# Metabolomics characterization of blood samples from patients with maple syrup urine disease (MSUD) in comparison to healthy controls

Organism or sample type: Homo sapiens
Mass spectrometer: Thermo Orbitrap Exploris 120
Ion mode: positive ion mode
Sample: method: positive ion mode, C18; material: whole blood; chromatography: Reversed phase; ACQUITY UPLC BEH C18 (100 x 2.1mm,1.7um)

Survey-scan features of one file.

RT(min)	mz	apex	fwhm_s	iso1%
4.80	142.053	7.7e5	13	-
4.81	83.086	6.0e6	29	-
4.81	138.027	4.2e6	47	-
4.81	185.114	1.8e6	4	-
4.81	231.107	8.6e5	7	-
4.81	193.654	7.8e5	23	-
4.82	114.073	8.4e6	6	-
4.82	88.076	6.4e6	19	-
4.82	74.033	4.4e6	8	-
4.82	130.017	6.2e6	134	-
4.82	163.133	2.6e6	7	-
4.84	103.112	8.6e6	34	-
4.84	303.173	4.9e6	3	16
4.85	125.112	2.0e6	29	-
4.85	167.089	8.8e5	47	-
4.86	151.069	8.3e5	14	-
4.86	592.933	1.0e6	5	-
4.86	577.365	9.8e5	2	-
4.86	170.107	7.8e5	29	-
4.87	542.288	1.4e6	5	-
4.87	646.768	9.4e5	4	-
4.88	91.543	6.0e6	66	-
4.88	280.162	1.0e6	12	-
4.88	151.042	9.9e5	14	-
4.88	130.074	8.1e5	22	-
4.88	679.352	8.0e5	5	-
4.89	88.112	9.3e6	10	-
4.89	476.234	1.3e6	4	82
4.89	383.263	8.3e5	10	-
4.90	114.073	8.7e6	6	-
4.90	405.245	1.6e6	11	-
4.90	599.378	9.9e5	2	-
4.92	266.195	2.0e6	3	-
4.93	135.080	9.6e5	6	-
4.94	84.096	2.3e6	6	-
4.94	333.201	1.4e6	3	-
4.96	112.566	8.9e5	10	-
4.97	102.092	1.3e7	6	-
4.98	114.073	8.2e6	6	-
4.98	355.062	9.8e5	3	-
4.99	74.033	4.2e6	6	-
4.99	104.063	2.5e6	7	-
4.99	677.350	9.4e5	3	-
5.00	137.998	7.7e5	13	-
5.00	72.028	9.0e5	20	-
5.01	190.101	9.8e5	3	-
5.02	151.041	9.8e5	7	-
5.03	88.112	1.0e7	11	-
5.03	828.256	1.1e6	3	-
5.03	82.540	1.0e6	6	-
5.03	790.408	8.2e5	4	-
5.04	91.058	1.9e6	41	-
5.04	585.252	1.0e6	3	83
5.05	151.001	9.5e5	16	-
5.05	291.242	7.8e5	2	-
5.06	140.055	5.2e6	49	-
5.06	94.028	1.3e6	7	-
5.07	114.073	8.5e6	42	6
5.07	103.112	8.0e6	23	-
5.07	197.079	8.4e5	11	-
5.08	425.223	8.9e5	27	-
5.09	279.158	4.4e6	180	-
5.09	170.074	9.9e5	30	-
5.10	135.080	8.1e5	12	-
5.10	170.024	8.6e5	16	-
5.11	102.092	1.3e7	6	-
5.11	84.096	2.6e6	5	-
5.11	84.078	2.3e6	9	-
5.11	151.070	9.3e5	7	-
5.11	398.663	8.7e5	2	-
5.11	99.531	8.0e5	26	-
5.12	151.028	1.3e6	18	-
5.12	170.107	8.7e5	14	-
5.13	143.106	9.3e5	10	-
5.14	88.112	1.0e7	4	-
5.14	138.027	4.8e6	18	-
5.14	82.524	9.8e5	3	-
5.14	151.001	8.8e5	3	-
5.15	151.042	1.2e6	13	-
5.17	88.112	1.1e7	2	-
5.17	104.062	2.3e6	2	-
5.17	82.552	1.0e6	8	-
5.18	323.217	2.6e6	3	-
5.19	218.983	2.2e6	89	-
5.19	242.057	9.4e5	3	-
5.19	228.178	8.1e5	9	-
5.19	327.007	7.9e5	67	-
5.21	84.096	2.2e6	1	-
5.21	160.550	1.1e6	9	-
5.21	82.552	9.6e5	3	-
5.21	100.050	1.4e6	4	-
5.22	333.201	1.2e6	2	-
5.23	102.092	1.2e7	6	-
5.23	88.112	1.1e7	9	-
5.23	94.049	1.2e6	8	-
5.24	171.149	8.2e6	6	9
5.24	238.089	5.9e6	4	-
5.24	136.001	1.3e6	53	-
5.24	329.004	1.1e6	20	-
5.25	224.989	8.2e5	24	-
